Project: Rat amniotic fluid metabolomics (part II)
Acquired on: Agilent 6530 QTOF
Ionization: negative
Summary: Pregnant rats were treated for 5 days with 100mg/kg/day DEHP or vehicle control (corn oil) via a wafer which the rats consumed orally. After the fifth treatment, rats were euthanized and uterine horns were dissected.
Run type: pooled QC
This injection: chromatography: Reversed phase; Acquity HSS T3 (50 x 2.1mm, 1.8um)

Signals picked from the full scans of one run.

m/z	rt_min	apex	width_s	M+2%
309.174	22.18	3.7e3	24	-
310.931	22.18	2.3e3	6	-
166.923	22.18	1.4e3	8	-
347.258	22.18	1.1e3	3	-
304.914	22.19	2.1e3	7	-
502.292	22.19	1.8e3	3	-
207.837	22.19	1.4e3	6	-
205.841	22.19	1.3e3	7	-
246.887	22.19	1.0e3	7	-
238.933	22.19	9.3e2	5	-
440.888	22.20	1.4e3	6	-
232.914	22.20	1.2e3	6	-
284.875	22.20	1.1e3	5	-
300.902	22.20	9.9e2	5	-
164.926	22.21	3.8e3	7	-
101.024	22.21	2.3e3	7	-
953.536	22.21	2.1e3	7	-
198.931	22.21	1.8e3	7	-
378.918	22.21	1.6e3	6	-
135.899	22.21	1.2e3	20	-
516.155	22.21	1.0e3	6	-
119.908	22.22	3.7e3	75	-
162.839	22.22	1.4e3	8	-
201.889	22.22	1.3e3	8	-
275.169	22.22	1.2e3	5	-
165.895	22.23	1.8e3	57	-
361.204	22.23	1.8e3	5	-
532.925	22.23	1.0e3	14	-
666.276	22.24	2.2e3	5	-
660.263	22.24	2.1e3	5	-
694.266	22.24	1.6e3	5	-
796.232	22.24	1.0e3	6	-
738.277	22.25	4.7e3	5	12
806.264	22.25	2.3e3	5	-
688.263	22.25	2.1e3	5	-
132.868	22.25	2.1e3	14	-
179.056	22.25	1.9e3	4	-
680.244	22.25	1.1e3	6	-
298.244	22.25	1.0e3	6	-
626.496	22.25	9.3e2	3	-
159.946	22.26	2.8e3	5	-
132.869	22.26	2.1e3	33	-
640.259	22.26	1.3e3	4	-
85.947	22.26	1.2e3	4	-
89.024	22.26	1.2e3	2	-
690.259	22.26	1.1e3	5	-
794.573	22.26	1.0e3	3	-
115.955	22.27	2.3e3	13	-
537.082	22.27	1.4e3	3	-
766.559	22.27	1.1e3	3	-
520.267	22.27	2.3e3	4	-
744.292	22.27	2.0e3	5	-
552.204	22.27	1.3e3	3	-
231.930	22.27	1.2e3	7	-
624.295	22.27	9.9e2	4	-
556.319	22.28	3.9e3	4	-
634.334	22.28	2.0e3	3	-
295.227	22.28	1.8e3	4	-
973.629	22.28	1.7e3	3	-
728.246	22.28	1.5e3	5	44
215.033	22.28	1.3e3	12	-
170.871	22.28	1.2e3	8	-
512.197	22.28	1.0e3	10	-
194.923	22.28	1.0e3	27	-
638.277	22.28	9.8e2	3	-
812.274	22.28	9.3e2	5	-
313.271	22.29	2.2e3	9	-
450.268	22.29	2.1e3	3	-
502.146	22.29	1.8e3	9	-
588.325	22.29	1.8e3	7	-
498.188	22.29	1.1e3	15	-
488.160	22.29	1.0e3	10	-
582.314	22.30	1.4e3	3	-
251.201	22.31	2.4e3	4	-
488.247	22.31	2.0e3	3	-
492.114	22.31	1.3e3	9	-
207.837	22.31	1.2e3	7	-
504.143	22.31	1.2e3	6	-
203.886	22.31	9.9e2	8	-
345.244	22.32	2.8e3	3	-
670.390	22.32	2.1e3	3	-
201.889	22.32	1.5e3	7	-
166.923	22.32	1.4e3	23	-
164.926	22.32	3.8e3	6	-
398.326	22.32	2.9e3	3	-
279.164	22.32	1.9e3	36	-
388.291	22.32	1.5e3	5	-
205.840	22.32	1.4e3	6	-
508.875	22.32	9.6e2	9	-
242.943	22.33	5.0e3	23	-
299.257	22.33	3.5e3	6	-
604.316	22.33	2.3e3	3	-
388.297	22.33	1.9e3	3	-
682.333	22.33	1.7e3	3	-
275.171	22.33	1.3e3	3	-
260.908	22.33	1.2e3	4	-
606.315	22.33	9.9e2	3	-
506.130	22.33	9.5e2	8	-
304.914	22.34	2.1e3	9	-
594.282	22.34	2.0e3	3	-
378.918	22.34	1.6e3	6	-
232.918	22.34	1.1e3	6	-
149.918	22.34	1.1e3	13	-
518.154	22.34	1.0e3	8	-
445.213	22.34	1.0e3	6	-
160.842	22.35	1.4e3	21	-
321.238	22.35	1.2e3	5	-
616.357	22.36	2.3e3	4	-
502.151	22.36	1.8e3	5	-
386.284	22.36	1.7e3	3	-
504.149	22.36	1.4e3	8	-
494.106	22.36	1.3e3	7	-
662.275	22.36	1.2e3	7	-
396.310	22.36	1.0e3	3	-
580.318	22.37	4.5e3	3	39
658.334	22.37	3.0e3	4	-
153.869	22.37	1.2e3	14	-
764.291	22.37	3.3e3	4	-
832.277	22.37	2.2e3	4	-
686.278	22.37	1.8e3	5	39
714.277	22.37	1.5e3	4	64
692.291	22.37	1.4e3	5	59
754.262	22.37	1.2e3	4	-
171.138	22.37	9.5e2	19	-
702.322	22.38	5.0e3	4	-
624.305	22.38	4.5e3	4	46
421.203	22.38	3.4e3	3	-
506.326	22.38	2.6e3	3	-
770.308	22.38	1.7e3	4	-
503.299	22.38	1.7e3	3	-
692.297	22.38	1.5e3	5	55
507.339	22.38	1.2e3	3	-
239.203	22.38	1.1e3	3	-
546.282	22.39	3.1e3	4	-
413.250	22.39	2.2e3	5	-
483.245	22.39	1.9e3	4	-
578.216	22.39	1.8e3	3	-
423.278	22.39	1.3e3	3	-
400.215	22.39	1.2e3	5	-
353.210	22.39	9.3e2	7	-
512.198	22.40	1.2e3	20	-
536.256	22.40	9.7e2	4	-
792.574	22.42	1.6e3	3	-
469.172	22.42	1.0e3	5	-
145.032	22.42	9.3e2	55	-
640.362	22.42	4.6e3	3	-
101.024	22.42	2.8e3	6	-
251.202	22.42	2.0e3	3	-
407.206	22.42	9.4e2	4	-
307.204	22.43	2.4e3	3	-
329.184	22.43	2.2e3	4	-
346.101	22.44	5.0e3	4	-
425.148	22.44	4.9e3	4	-
557.334	22.44	3.8e3	2	-
365.105	22.44	3.7e3	3	-
539.360	22.44	3.5e3	3	-
285.161	22.44	3.4e3	3	-
477.392	22.44	3.2e3	3	-
538.333	22.44	2.8e3	3	-
607.347	22.44	2.8e3	3	-
582.360	22.44	2.3e3	3	-
348.101	22.44	2.0e3	3	-
443.114	22.44	1.7e3	3	-
357.072	22.44	1.6e3	3	-
547.307	22.44	1.5e3	2	-
372.129	22.44	1.4e3	4	-
354.149	22.44	1.4e3	4	-
675.336	22.44	1.4e3	4	-
455.410	22.44	1.2e3	3	-
379.151	22.44	1.2e3	5	-
748.549	22.44	9.6e2	3	-
559.475	22.45	4.9e3	4	23
363.176	22.45	3.4e3	2	-
493.133	22.45	2.5e3	4	-
367.102	22.45	2.5e3	4	-
347.124	22.45	2.3e3	4	-
400.161	22.45	2.3e3	4	-
524.336	22.45	2.3e3	4	-
355.074	22.45	2.0e3	3	-
337.204	22.45	1.7e3	4	-
414.138	22.45	1.6e3	3	-
198.931	22.45	1.6e3	56	-
381.137	22.45	1.6e3	3	-
487.122	22.45	1.5e3	4	-
427.254	22.45	1.5e3	8	-
561.124	22.45	1.4e3	6	-
323.194	22.45	1.1e3	4	-
599.320	22.45	1.1e3	12	-
623.094	22.45	1.0e3	5	-
423.275	22.46	4.4e3	3	-
606.334	22.46	2.2e3	3	-
684.352	22.46	1.8e3	2	-
241.216	22.46	1.2e3	14	-
313.170	22.46	1.2e3	13	-
349.241	22.46	1.1e3	2	-
555.107	22.46	1.1e3	6	-
502.158	22.47	1.0e3	4	-
389.251	22.47	2.4e3	4	-
466.296	22.47	1.5e3	2	-
431.177	22.48	1.8e3	4	-
162.933	22.48	9.5e2	12	-
303.231	22.49	1.6e3	8	-
655.419	22.49	1.4e3	3	-
224.063	22.49	1.2e3	15	-
395.244	22.50	1.4e3	5	-
363.240	22.50	1.2e3	5	-
712.441	22.50	1.0e3	5	-
492.118	22.50	9.3e2	11	-
438.299	22.51	2.2e3	3	-
325.218	22.51	1.9e3	3	-
516.324	22.51	1.7e3	3	-
594.347	22.51	1.4e3	3	-
440.888	22.51	1.1e3	22	-
345.209	22.51	1.1e3	4	-
592.362	22.52	4.3e3	4	-
275.168	22.52	2.2e3	16	-
450.166	22.52	9.5e2	10	-
664.416	22.52	2.5e3	3	-
953.537	22.52	2.5e3	17	31
365.243	22.52	2.2e3	2	-
347.259	22.53	3.6e3	3	-
310.930	22.53	2.1e3	23	-
488.156	22.53	1.1e3	6	-
888.560	22.54	1.7e3	42	-
372.901	22.54	1.4e3	12	-
516.154	22.54	1.4e3	11	80
260.909	22.54	1.1e3	16	-
494.116	22.54	9.5e2	5	-
297.243	22.55	4.1e3	4	-
502.155	22.55	1.4e3	10	-
558.333	22.56	3.8e3	3	49
504.150	22.56	1.3e3	8	-
215.032	22.56	1.0e3	18	-
599.506	22.57	3.1e3	5	-
383.172	22.57	3.0e3	4	-
255.232	22.57	2.6e3	9	-
636.353	22.57	2.3e3	3	-
382.144	22.57	2.1e3	4	-
497.253	22.57	2.0e3	5	-
451.165	22.57	2.0e3	3	-
353.143	22.57	1.9e3	4	-
391.124	22.57	1.3e3	2	-
321.205	22.57	3.9e3	5	-
694.429	22.57	3.2e3	4	-
585.490	22.57	2.4e3	4	-
313.170	22.57	1.5e3	14	-
426.170	22.57	1.4e3	4	-
716.427	22.57	1.4e3	5	47
519.152	22.57	1.1e3	5	-
451.335	22.57	1.0e3	4	-
449.318	22.57	9.7e2	5	-
401.149	22.59	1.7e3	4	-
469.262	22.59	1.2e3	9	-
375.275	22.60	3.6e3	3	-
309.202	22.60	2.5e3	5	-
287.222	22.60	2.0e3	5	-
341.143	22.60	1.2e3	4	-
381.117	22.60	1.2e3	5	-
467.339	22.60	9.7e2	2	-
554.328	22.61	3.6e3	3	-
248.963	22.61	2.4e3	64	-
371.238	22.61	1.8e3	12	-
464.313	22.61	1.1e3	3	-
171.138	22.61	1.1e3	8	-
632.350	22.61	1.1e3	2	-
588.506	22.61	1.0e3	5	-
455.256	22.62	1.4e3	8	-
232.916	22.62	1.2e3	9	-
505.346	22.62	9.3e2	4	-
863.559	22.62	2.0e3	32	-
835.534	22.62	1.2e3	43	-
173.930	22.63	3.0e3	5	-
455.249	22.63	1.3e3	7	-
474.208	22.63	1.1e3	10	-
138.894	22.63	1.0e3	8	-
182.899	22.63	9.6e2	11	-
217.952	22.64	3.7e3	8	-
231.929	22.64	1.1e3	8	-
148.931	22.64	1.1e3	10	-
587.508	22.65	4.5e3	3	-
704.336	22.65	4.3e3	2	-
698.322	22.65	4.2e3	2	-
255.231	22.65	3.8e3	6	-
548.296	22.65	3.7e3	3	-
640.292	22.65	3.2e3	3	-
626.322	22.65	3.2e3	3	35
766.309	22.65	2.4e3	3	-
389.149	22.65	2.4e3	2	-
414.173	22.65	1.9e3	3	-
508.339	22.65	1.9e3	2	-
834.297	22.65	1.6e3	3	-
580.234	22.65	1.6e3	3	-
370.145	22.65	1.6e3	5	-
498.189	22.65	1.5e3	8	-
379.143	22.65	1.5e3	4	-
574.493	22.65	1.4e3	5	-
394.296	22.65	1.1e3	12	-
610.270	22.65	1.1e3	3	-
542.291	22.65	9.7e2	2	-
415.173	22.65	9.6e2	3	-
538.267	22.65	9.5e2	2	-
654.309	22.66	4.5e3	4	-
618.378	22.66	1.2e3	3	-
504.154	22.66	1.2e3	13	-
530.321	22.66	1.1e3	4	-
488.159	22.66	1.0e3	15	-
610.375	22.66	9.7e2	3	-
467.138	22.67	4.4e3	2	-
918.584	22.67	2.3e3	3	-
472.159	22.67	1.8e3	3	-
796.407	22.67	1.7e3	2	-
515.162	22.67	1.7e3	3	-
439.340	22.67	1.3e3	5	-
561.114	22.67	1.0e3	4	-
481.167	22.67	4.6e3	3	-
738.397	22.67	4.4e3	2	-
655.469	22.67	3.8e3	3	-
299.257	22.67	3.0e3	3	-
745.440	22.67	3.0e3	2	-
447.152	22.67	2.9e3	3	-
749.375	22.67	2.6e3	2	-
455.106	22.67	2.3e3	4	-
593.165	22.67	2.1e3	3	-
531.196	22.67	2.0e3	3	-
543.144	22.67	1.4e3	4	-
756.433	22.67	1.2e3	4	-
661.154	22.67	1.1e3	4	-
473.159	22.67	1.1e3	7	-
742.431	22.67	9.7e2	3	-
715.417	22.68	3.9e3	3	-
758.415	22.68	3.9e3	3	-
759.414	22.68	3.1e3	3	-
458.182	22.68	2.7e3	3	-
482.168	22.68	2.5e3	3	-
733.400	22.68	2.4e3	2	-
826.595	22.68	2.4e3	2	-
723.374	22.68	2.2e3	2	-
464.205	22.68	1.6e3	3	-
587.145	22.68	1.4e3	4	-
722.433	22.68	9.8e2	4	-
501.180	22.69	4.2e3	3	-
735.415	22.69	3.0e3	3	-
734.414	22.69	2.9e3	3	-
453.174	22.69	2.8e3	5	-
422.133	22.69	2.6e3	3	-
691.416	22.69	2.3e3	3	-
721.441	22.69	2.1e3	2	-
690.399	22.69	2.0e3	3	-
450.167	22.69	1.1e3	6	-
692.431	22.69	1.1e3	2	-
851.397	22.69	1.0e3	2	-
433.186	22.70	5.1e3	3	-
439.210	22.70	3.4e3	2	-
441.138	22.70	2.7e3	3	-
711.411	22.70	2.6e3	2	-
432.165	22.70	2.5e3	2	-
401.291	22.70	2.1e3	3	-
667.418	22.70	1.8e3	2	-
699.374	22.70	1.8e3	3	-
431.105	22.70	1.5e3	3	-
569.165	22.70	1.4e3	3	-
701.373	22.70	1.2e3	2	-
491.158	22.70	1.1e3	4	-
507.190	22.70	9.7e2	3	-
477.180	22.71	4.1e3	2	-
451.167	22.71	2.8e3	5	-
605.456	22.71	2.8e3	3	-
337.193	22.71	2.8e3	3	-
710.415	22.71	2.6e3	2	-
315.210	22.71	2.6e3	3	-
325.238	22.71	2.5e3	3	-
415.209	22.71	2.1e3	3	-
687.411	22.71	1.8e3	3	-
685.397	22.71	1.7e3	2	-
398.133	22.71	1.7e3	3	-
545.167	22.71	1.6e3	3	-
466.162	22.71	1.6e3	4	-
431.189	22.71	1.6e3	21	-
431.316	22.71	1.4e3	2	-
407.108	22.71	1.3e3	2	-
399.158	22.71	1.0e3	3	-
317.208	22.71	1.0e3	2	-
539.143	22.71	9.3e2	3	-
452.181	22.72	3.6e3	2	-
417.135	22.72	3.3e3	2	-
408.161	22.72	2.3e3	3	-
419.319	22.72	1.5e3	3	-
613.153	22.72	1.1e3	3	-
594.377	22.72	1.6e3	3	-
469.270	22.72	1.4e3	3	-
419.314	22.72	1.2e3	14	-
954.541	22.73	1.4e3	29	-
754.486	22.73	1.2e3	5	-
644.394	22.73	1.2e3	5	-
232.917	22.73	1.0e3	8	-
804.414	22.73	9.8e2	5	-
498.182	22.73	9.5e2	4	-
381.434	22.73	9.4e2	4	-
227.201	22.74	2.2e3	8	-
433.331	22.74	2.1e3	3	-
